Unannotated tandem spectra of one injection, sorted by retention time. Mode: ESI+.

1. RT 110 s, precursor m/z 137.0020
mz,intensity
95.009,100
95.998,70
104.014,54
86.994,52
86.004,17
77.988,15
96.998,12
116.008,10
102.954,6
125.009,5

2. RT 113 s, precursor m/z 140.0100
mz,intensity
97.006,100
99.003,80
78.995,74
124.963,52
80.993,46
125.976,27
77.898,19
117.014,17
123.980,16
120.005,15

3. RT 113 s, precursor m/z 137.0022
mz,intensity
95.009,100
86.993,64
95.999,63
86.001,31
116.006,25
77.989,23
104.015,17
97.004,17
86.977,14
76.996,10

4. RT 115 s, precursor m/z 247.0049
mz,intensity
159.008,100
187.002,81
171.904,56
186.929,55
143.012,55
153.895,52
125.001,33
168.917,29
143.984,27
168.991,17

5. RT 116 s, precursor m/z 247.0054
mz,intensity
187.002,100
186.928,90
171.905,72
159.007,70
153.892,46
125.002,45
168.918,45
143.012,38
143.983,32
189.915,28

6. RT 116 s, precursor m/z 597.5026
mz,intensity
528.500,100
528.993,50
537.510,46
519.500,38
154.987,26
451.486,17
170.960,15
507.502,14
442.485,12
545.950,11

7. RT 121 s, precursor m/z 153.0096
mz,intensity
97.007,100
101.013,49
141.015,37
140.980,33
110.019,32
123.009,30
78.998,26
122.969,19
123.976,13
127.001,13

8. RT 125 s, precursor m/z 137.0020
mz,intensity
95.009,100
86.992,68
95.998,47
104.016,44
77.986,32
86.003,29
116.006,22
118.955,6
87.018,6
96.993,6

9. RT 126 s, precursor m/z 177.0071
mz,intensity
95.009,100
104.014,42
96.006,42
86.003,28
117.004,21
86.993,20
116.005,18
125.010,17
105.014,12
126.011,11

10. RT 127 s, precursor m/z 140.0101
mz,intensity
97.008,100
99.005,74
78.997,44
124.964,35
118.996,22
80.990,21
125.980,18
132.871,18
88.990,16
103.925,15

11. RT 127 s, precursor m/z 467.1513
mz,intensity
467.154,100
140.068,15
317.087,13
335.120,4
329.395,2
177.008,2
425.143,2
105.044,2
237.026,2
120.993,2

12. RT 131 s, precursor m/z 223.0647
mz,intensity
98.974,100
107.050,63
184.058,36
162.070,23
91.053,23
146.996,22
79.018,21
193.059,21
105.045,20
161.066,20

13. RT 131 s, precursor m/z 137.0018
mz,intensity
95.999,100
95.009,65
104.015,51
86.993,44
86.003,38
77.989,21
97.004,9
108.011,7
99.006,6
79.001,5

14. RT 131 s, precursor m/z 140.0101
mz,intensity
97.008,100
99.004,88
78.996,40
125.973,27
110.009,27
124.967,21
124.951,19
118.993,17
109.019,12
113.020,11

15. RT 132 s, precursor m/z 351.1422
mz,intensity
273.073,100
351.142,46
159.006,34
105.070,22
333.077,14
274.080,12
255.060,12
215.067,12
123.055,12
124.034,10

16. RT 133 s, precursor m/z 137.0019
mz,intensity
95.009,100
95.999,79
86.992,68
104.014,42
86.003,25
116.008,13
77.988,10
125.011,10
87.999,6
108.009,5

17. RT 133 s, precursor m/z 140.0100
mz,intensity
99.002,100
124.965,83
97.007,62
78.994,51
125.973,33
89.994,22
122.955,18
88.994,16
90.980,14
131.986,14

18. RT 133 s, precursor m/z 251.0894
mz,intensity
241.078,100
79.018,61
153.023,57
223.064,57
249.046,47
189.043,41
171.024,28
104.104,28
155.041,25
134.977,25

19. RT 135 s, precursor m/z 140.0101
mz,intensity
99.003,100
97.007,100
124.965,62
80.991,59
78.995,50
118.995,31
101.016,21
122.975,20
108.999,17
77.018,16

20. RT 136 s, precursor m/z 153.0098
mz,intensity
97.007,100
141.017,46
78.997,37
108.990,20
101.014,20
109.011,20
123.006,17
118.015,17
110.021,16
104.995,13

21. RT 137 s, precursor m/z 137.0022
mz,intensity
95.998,100
86.994,99
95.010,91
104.014,47
86.003,32
116.005,25
77.989,19
87.929,11
87.996,11
78.993,11

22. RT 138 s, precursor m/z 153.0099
mz,intensity
97.008,100
78.995,64
141.018,48
123.008,38
139.001,21
140.978,20
115.017,19
101.014,18
118.017,17
122.972,11

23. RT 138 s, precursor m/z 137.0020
mz,intensity
95.010,100
86.992,82
95.998,74
104.015,66
86.004,42
77.988,25
116.007,16
125.014,6
118.002,6
97.002,6

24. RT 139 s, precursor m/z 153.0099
mz,intensity
97.007,100
140.981,68
123.009,35
118.017,33
78.996,32
115.018,24
141.014,20
110.018,15
79.022,12
88.992,12

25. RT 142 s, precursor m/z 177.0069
mz,intensity
95.009,100
104.014,45
86.004,33
96.005,27
86.999,23
116.007,20
117.005,14
97.004,14
105.013,13
125.012,12

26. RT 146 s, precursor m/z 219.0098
mz,intensity
159.008,100
143.983,44
140.996,30
145.981,18
219.014,18
158.954,15
143.931,14
78.996,13
125.970,11
161.006,7

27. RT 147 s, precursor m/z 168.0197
mz,intensity
108.016,100
101.998,62
100.002,55
109.007,43
138.019,38
101.002,29
120.981,19
110.013,19
91.986,16
92.996,9

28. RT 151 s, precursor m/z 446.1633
mz,intensity
279.039,100
237.031,70
339.043,39
337.217,35
219.019,35
261.031,31
175.148,24
159.119,23
321.051,22
368.150,15

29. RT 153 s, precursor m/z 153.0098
mz,intensity
97.008,100
110.018,70
123.010,55
78.998,47
118.017,38
109.012,33
104.996,30
92.008,28
122.969,22
141.018,21

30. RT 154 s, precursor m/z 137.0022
mz,intensity
86.993,100
95.008,85
95.999,65
104.015,49
77.988,44
86.004,33
116.008,14
125.011,14
76.998,8
97.005,5

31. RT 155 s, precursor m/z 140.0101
mz,intensity
99.002,100
97.008,85
119.018,18
123.998,13
118.994,11
122.980,8
110.009,8
126.977,8
125.954,8
125.001,8

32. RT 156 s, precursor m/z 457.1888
mz,intensity
79.021,100
183.116,91
229.122,70
168.093,62
143.085,53
201.128,43
155.087,34
131.085,27
157.102,24
187.076,24

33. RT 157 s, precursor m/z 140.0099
mz,intensity
99.001,100
97.008,85
80.991,66
124.963,63
78.995,46
119.011,36
101.000,25
108.996,25
131.993,24
101.994,23

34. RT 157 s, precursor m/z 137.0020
mz,intensity
86.992,100
95.009,90
95.998,83
104.014,27
86.003,22
125.013,14
118.949,9
102.951,6
99.997,6
78.028,6

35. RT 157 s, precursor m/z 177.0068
mz,intensity
95.009,100
104.014,49
96.006,32
86.002,27
117.004,25
86.994,17
125.012,17
116.006,16
97.002,15
118.000,14

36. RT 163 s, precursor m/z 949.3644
mz,intensity
165.054,100
107.050,70
133.067,32
151.040,24
175.039,20
167.070,17
305.115,13
505.188,13
149.025,13
385.151,13

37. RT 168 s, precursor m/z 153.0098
mz,intensity
97.007,100
140.979,48
78.996,43
101.014,35
104.998,34
123.007,32
141.017,32
118.017,28
138.999,28
109.012,24

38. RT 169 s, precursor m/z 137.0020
mz,intensity
95.009,100
104.014,71
86.993,56
95.999,54
86.002,31
77.988,29
116.005,18
76.998,9
102.952,7
87.996,6

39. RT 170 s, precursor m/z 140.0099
mz,intensity
99.002,100
97.008,56
110.009,28
80.993,22
124.966,16
88.992,13
90.991,12
100.999,12
87.998,11
125.963,10

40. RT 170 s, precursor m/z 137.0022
mz,intensity
95.009,100
95.999,97
86.993,76
104.014,45
77.988,38
86.002,24
105.008,10
97.006,9
125.008,9
116.008,6

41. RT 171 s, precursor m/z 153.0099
mz,intensity
97.008,100
79.022,48
78.998,47
118.018,43
109.012,38
74.928,29
110.020,23
141.014,23
76.929,21
140.970,19

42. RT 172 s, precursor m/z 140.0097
mz,intensity
99.003,100
97.008,92
78.996,34
88.990,25
115.022,21
90.989,17
122.950,15
124.965,15
96.004,15
101.994,14

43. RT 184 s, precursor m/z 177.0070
mz,intensity
95.010,100
104.014,39
86.004,30
96.007,25
116.005,21
117.005,20
87.000,19
97.005,14
105.013,14
126.011,11

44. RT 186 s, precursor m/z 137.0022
mz,intensity
86.992,100
95.009,96
95.997,74
86.003,69
104.013,36
77.988,17
125.012,15
116.005,14
109.989,6
120.964,6

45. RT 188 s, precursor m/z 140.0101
mz,intensity
99.002,100
97.007,40
78.995,30
124.963,29
109.006,25
88.994,18
125.974,15
122.987,14

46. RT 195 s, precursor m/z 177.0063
mz,intensity
95.009,100
104.014,49
96.005,36
116.006,34
105.010,24
86.002,20
117.004,19
86.997,18
97.006,15
125.010,14

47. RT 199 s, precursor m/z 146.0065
mz,intensity
95.008,100
116.004,68
77.984,42
86.002,40
136.915,34
104.002,29
107.002,26
109.989,23
86.991,22
94.975,19

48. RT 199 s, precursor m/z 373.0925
mz,intensity
342.074,100
373.092,67
327.050,58
299.055,31
271.060,24
343.079,18
345.098,13
313.068,11
243.064,10
284.029,9

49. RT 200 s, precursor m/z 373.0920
mz,intensity
373.093,100
342.074,80
327.052,61
343.076,29
299.056,29
345.103,15
313.069,14
271.062,13
297.039,11
287.055,10

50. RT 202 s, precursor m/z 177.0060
mz,intensity
95.009,100
104.014,30
96.006,26
116.006,24
86.003,24
86.995,10
117.005,9
97.005,9
147.006,9
126.008,8

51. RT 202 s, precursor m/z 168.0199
mz,intensity
100.002,100
108.017,70
138.019,63
101.998,54
109.005,39
110.011,36
100.991,36
111.002,25
109.995,22
78.013,21

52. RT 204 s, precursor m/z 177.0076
mz,intensity
95.009,100
104.014,48
116.007,28
96.005,23
97.004,19
86.997,16
86.002,15
117.004,14
147.006,12
88.000,11

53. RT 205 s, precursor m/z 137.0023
mz,intensity
95.999,100
86.992,56
95.008,55
86.003,44
116.007,17
104.015,16
77.986,14
91.054,13
87.992,12
102.074,10

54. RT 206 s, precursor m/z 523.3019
mz,intensity
255.136,100
273.147,52
385.137,39
325.133,11
367.130,10
256.138,9
445.144,9
274.151,7
386.143,5
152.989,5

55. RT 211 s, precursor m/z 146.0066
mz,intensity
95.010,100
86.005,91
86.993,76
95.999,61
104.015,36
72.924,19
125.012,15
77.000,14
100.001,14
136.936,14

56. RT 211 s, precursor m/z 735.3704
mz,intensity
133.102,100
163.074,36
169.092,36
161.098,35
145.102,33
151.075,32
97.027,32
121.100,31
157.099,31
163.112,30

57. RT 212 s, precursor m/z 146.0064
mz,intensity
86.991,100
95.999,83
95.009,79
134.919,72
77.988,54
108.967,50
86.001,31
72.938,30
90.943,29
87.996,26

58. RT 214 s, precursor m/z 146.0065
mz,intensity
86.992,100
96.000,80
95.011,59
86.004,43
125.013,39
97.000,34
104.015,32
77.987,27
136.927,27
116.004,26

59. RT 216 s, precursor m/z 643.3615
mz,intensity
133.101,100
643.365,61
161.096,58
137.097,48
105.069,43
197.137,36
121.103,32
539.321,28
163.076,27
157.100,26

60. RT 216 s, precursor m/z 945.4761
mz,intensity
945.482,100
507.136,58
525.145,40
415.123,29
489.121,28
427.121,20
391.127,13
331.101,13
81.065,9
508.127,8

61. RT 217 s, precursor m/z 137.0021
mz,intensity
95.010,100
95.999,65
104.014,59
86.993,47
77.987,31
116.006,25
86.005,17
87.998,9
125.009,6
97.981,6

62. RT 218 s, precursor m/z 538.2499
mz,intensity
355.190,100
538.251,76
356.192,45
477.226,38
478.230,34
293.186,21
311.199,18
337.178,11
459.224,10
105.035,8

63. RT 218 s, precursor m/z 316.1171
mz,intensity
105.036,100
134.976,41
197.016,37
197.030,35
105.069,34
219.063,28
98.977,28
149.090,28
159.116,27
80.015,26

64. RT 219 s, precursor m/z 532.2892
mz,intensity
303.127,100
455.246,95
133.101,82
105.033,77
269.189,64
211.150,61
137.097,60
163.076,55
119.086,54
145.098,47

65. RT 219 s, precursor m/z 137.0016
mz,intensity
95.009,100
95.999,88
104.014,52
86.993,52
86.002,46
77.986,33
116.999,13
116.005,10
106.996,7
74.014,6

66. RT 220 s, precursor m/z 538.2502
mz,intensity
355.190,100
538.248,100
401.132,92
478.225,88
152.990,83
461.146,70
356.198,65
311.194,46
250.951,41
337.183,39

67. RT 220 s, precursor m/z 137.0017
mz,intensity
86.993,100
95.009,89
95.999,65
104.015,59
77.986,45
86.003,35
125.010,19
99.006,16
77.000,15
107.000,11

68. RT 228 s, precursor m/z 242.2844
mz,intensity
242.288,100
84.959,20
181.991,19
166.972,9
121.941,7
140.010,7
153.098,7
85.965,7
148.966,6
202.004,6

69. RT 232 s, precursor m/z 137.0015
mz,intensity
95.009,100
86.993,64
95.998,61
104.014,46
86.003,27
97.002,12
79.022,7
86.924,7
99.004,7
104.989,6

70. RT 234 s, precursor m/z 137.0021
mz,intensity
95.010,100
86.992,96
95.998,78
77.987,35
105.015,18
86.004,15
116.003,14
104.019,11
71.007,9
79.015,7

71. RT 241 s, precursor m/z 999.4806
mz,intensity
519.236,100
503.243,58
520.238,24
504.248,17
105.033,11
459.214,10
397.198,7
133.101,6
521.254,5
337.172,5

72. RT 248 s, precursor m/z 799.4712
mz,intensity
503.242,100
319.227,24
504.245,20
121.102,9
505.244,7
443.219,6
321.187,6
322.189,5
125.059,5
145.100,5

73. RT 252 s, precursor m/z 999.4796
mz,intensity
519.236,100
503.241,79
520.236,21
504.246,20
431.224,11
309.183,8
105.033,8
321.181,5
133.101,4
337.179,4

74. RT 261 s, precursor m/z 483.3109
mz,intensity
215.143,100
233.155,44
187.149,35
95.085,14
145.099,10
161.133,10
131.088,9
159.116,9
105.070,8
119.087,8

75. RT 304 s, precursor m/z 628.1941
mz,intensity
225.043,100
299.063,77
355.070,74
285.011,54
371.103,50
223.064,45
91.057,28
356.074,25
300.063,22
359.031,21

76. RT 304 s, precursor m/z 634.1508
mz,intensity
634.154,100
287.001,2
375.105,2
225.062,1
184.893,1
512.684,1
563.302,1
251.127,1
167.067,1
147.079,1

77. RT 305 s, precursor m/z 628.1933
mz,intensity
299.064,100
225.041,85
355.069,80
371.101,59
285.014,50
223.064,45
359.028,33
356.076,29
167.054,23
224.066,20

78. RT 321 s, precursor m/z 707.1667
mz,intensity
707.172,100
301.060,2
227.041,2
225.056,2
91.058,2
373.106,1
287.006,1
300.061,1
357.065,1
286.019,1

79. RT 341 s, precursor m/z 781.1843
mz,intensity
781.191,100
301.063,4
225.048,3
227.038,2
299.063,2
287.006,2
359.074,2
302.059,2
373.109,2
357.056,1

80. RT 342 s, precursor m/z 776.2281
mz,intensity
299.062,100
355.071,88
371.102,61
225.045,56
223.064,52
285.011,50
91.057,34
429.090,33
445.120,30
167.055,28

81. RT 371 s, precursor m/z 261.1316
mz,intensity
261.131,100
170.995,13
194.017,10
146.073,7
156.957,7
104.911,7
238.885,7
170.963,7
228.892,6
194.933,6

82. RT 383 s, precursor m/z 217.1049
mz,intensity
217.106,100
80.947,16
136.922,11
130.929,9
176.075,9
153.900,7
91.063,6
152.945,5

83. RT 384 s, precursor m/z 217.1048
mz,intensity
217.106,100
80.944,15
95.062,11
148.970,7
95.954,7

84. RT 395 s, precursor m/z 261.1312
mz,intensity
261.132,100
170.993,13
189.089,11
154.944,6
220.191,5
158.955,4
220.871,4
92.947,4
228.902,4
172.002,3

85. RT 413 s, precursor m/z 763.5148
mz,intensity
101.072,100
102.128,26
685.435,16
102.073,4
686.445,4
100.113,3
664.313,3
212.931,3
435.123,2
161.019,2

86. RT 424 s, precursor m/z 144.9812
mz,intensity
121.966,100
131.963,17
98.950,15
90.933,8
123.969,7
80.938,6

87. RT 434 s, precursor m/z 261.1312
mz,intensity
261.129,100
79.020,15
215.112,12
146.073,11
90.981,6
132.043,5
107.048,5
180.990,5
192.095,4
189.007,4

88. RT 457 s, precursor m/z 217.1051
mz,intensity
217.103,100
150.106,15
80.945,14
145.094,13
120.062,11
121.965,9
158.966,5

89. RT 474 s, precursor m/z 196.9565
mz,intensity
134.957,100
138.952,38
120.940,31
152.965,31
150.951,27
119.959,24
107.012,14
155.924,11
109.010,11
79.018,9

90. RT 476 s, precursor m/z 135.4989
mz,intensity
90.948,100
104.014,87
72.936,87
95.998,84
95.008,76
86.004,71
86.992,68
108.958,49
77.992,25
106.999,24

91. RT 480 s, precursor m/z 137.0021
mz,intensity
95.009,100
86.993,82
95.998,78
104.014,71
86.003,34
116.005,22
77.986,20
125.010,14
87.996,10
76.997,9

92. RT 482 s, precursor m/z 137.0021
mz,intensity
95.008,100
86.993,84
95.999,80
104.014,42
77.988,33
86.002,23
116.006,18
125.012,10
97.002,10
87.995,7

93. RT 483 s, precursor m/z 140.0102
mz,intensity
97.007,100
99.002,86
124.966,76
117.015,52
90.981,27
78.985,22
96.979,21
106.968,21
101.994,18
120.989,17

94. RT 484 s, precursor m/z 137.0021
mz,intensity
95.009,100
95.999,51
86.992,49
104.014,36
77.988,19
86.002,16
116.007,10
97.002,7
125.010,6
99.006,6

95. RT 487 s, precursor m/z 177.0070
mz,intensity
95.009,100
104.014,56
96.005,49
86.003,32
116.007,30
86.994,18
118.001,18
117.003,18
97.005,15
125.009,13

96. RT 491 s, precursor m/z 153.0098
mz,intensity
97.007,100
141.017,62
110.019,52
90.947,48
78.996,47
140.980,44
123.008,41
109.013,28
79.016,24
118.017,18

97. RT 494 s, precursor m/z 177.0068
mz,intensity
95.009,100
104.015,40
96.006,37
105.013,23
86.004,22
116.006,17
86.997,16
125.010,13
117.004,13
97.003,13

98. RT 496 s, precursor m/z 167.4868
mz,intensity
134.957,100
100.001,55
152.967,49
90.948,39
134.920,35
108.018,32
150.954,31
101.996,28
120.939,21
111.003,19

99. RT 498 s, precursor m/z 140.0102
mz,intensity
97.008,100
99.003,53
78.994,49
124.965,29
127.948,16
88.987,12
81.971,10
125.972,9
127.991,9
115.018,8

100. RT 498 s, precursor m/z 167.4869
mz,intensity
134.956,100
101.997,48
79.020,35
90.948,32
152.965,30
108.017,30
111.004,29
100.001,26
109.007,20
134.918,18

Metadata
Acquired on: Maxis II HD Bruker q-TOF
Study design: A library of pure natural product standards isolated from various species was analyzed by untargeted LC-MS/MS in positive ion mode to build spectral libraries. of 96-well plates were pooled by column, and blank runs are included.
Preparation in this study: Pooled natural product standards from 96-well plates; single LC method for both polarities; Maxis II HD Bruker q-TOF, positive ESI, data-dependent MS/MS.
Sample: run type: standard
Title: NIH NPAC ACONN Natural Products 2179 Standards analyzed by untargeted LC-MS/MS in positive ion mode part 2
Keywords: Standards, Natural Products, NIH, Spectral libraries, Pure compounds
